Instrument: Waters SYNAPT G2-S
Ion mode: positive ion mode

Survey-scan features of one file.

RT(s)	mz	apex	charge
806	114.959	4.3e2	-
810	108.962	2.4e3	-
810	109.970	1.0e3	-
810	156.891	1.0e3	-
810	137.965	9.0e2	-
810	109.961	8.2e2	-
810	282.223	4.1e2	-
810	115.980	3.2e2	-
810	154.968	2.8e2	-
815	125.965	8.8e2	-
815	110.977	3.9e2	-
815	212.920	3.3e2	-
815	194.909	2.5e2	-
815	101.986	2.1e2	-
818	792.703	2.1e3	-
818	230.890	1.7e3	-
818	116.975	1.2e3	-
818	160.965	4.7e2	-
818	139.964	4.4e2	-
818	221.161	2.5e2	-
818	131.975	2.3e2	-
818	224.908	2.3e2	-
823	141.959	2.6e3	-
823	102.014	1.6e3	-
823	111.969	1.3e3	-
823	239.957	5.4e2	-
823	130.009	4.8e2	-
823	244.917	4.8e2	-
823	158.003	4.1e2	-
823	246.863	3.7e2	-
823	201.926	3.0e2	-
823	112.980	3.0e2	-
826	207.985	6.1e2	-
826	192.922	5.3e2	-
826	258.885	5.1e2	-
826	193.929	4.5e2	-
826	280.985	3.4e2	-
826	295.838	3.2e2	-
826	146.952	3.1e2	-
826	183.917	3.1e2	-
826	303.885	2.8e2	-
830	142.967	1.4e3	-
830	172.977	9.9e2	-
830	188.938	7.7e2	-
830	135.993	7.5e2	-
830	262.860	7.4e2	-
830	217.860	4.3e2	-
830	219.929	3.5e2	-
830	127.979	3.4e2	-
830	218.910	2.6e2	-
830	190.950	2.5e2	-
830	130.979	2.4e2	-
830	153.933	2.3e2	-
834	201.887	1.1e3	-
834	131.951	9.1e2	-
834	234.864	4.9e2	-
834	243.898	4.5e2	-
834	386.837	3.7e2	-
834	185.928	3.6e2	-
834	155.964	3.4e2	-
834	263.874	3.1e2	-
834	389.815	3.0e2	-
834	270.918	2.7e2	-
834	228.883	2.4e2	-
834	136.463	2.2e2	-
838	219.898	7.3e2	-
838	275.888	6.8e2	-
838	133.912	4.4e2	-
838	408.854	4.1e2	-
838	396.790	3.7e2	-
838	221.899	2.6e2	-
838	115.940	2.2e2	-
842	329.848	6.5e2	-
842	367.826	6.1e2	-
842	206.949	3.1e2	-
842	204.950	2.2e2	-
842	110.962	2.1e2	-
846	262.857	7.9e2	-
846	411.756	5.0e2	-
846	385.836	3.8e2	-
846	168.925	3.7e2	-
846	339.832	3.3e2	-
846	263.867	2.0e2	-
846	538.781	1.9e2	-
850	177.958	3.2e2	-
850	217.894	2.6e2	-
850	269.877	2.4e2	-
850	156.974	2.4e2	-
854	280.096	2.2e2	-
854	235.170	1.3e2	-
857	392.814	3.0e2	-
857	335.865	3.0e2	-
857	271.914	2.1e2	-
857	168.929	2.1e2	-
857	132.904	1.8e2	-
862	263.908	3.9e2	-
862	220.929	2.9e2	-
862	141.068	1.5e2	-
865	248.891	2.6e2	-
870	250.953	3.8e2	-
870	226.952	1.9e2	-
873	173.983	3.8e2	-
873	253.906	1.8e2	-
878	210.931	4.7e2	-
878	218.867	3.6e2	-
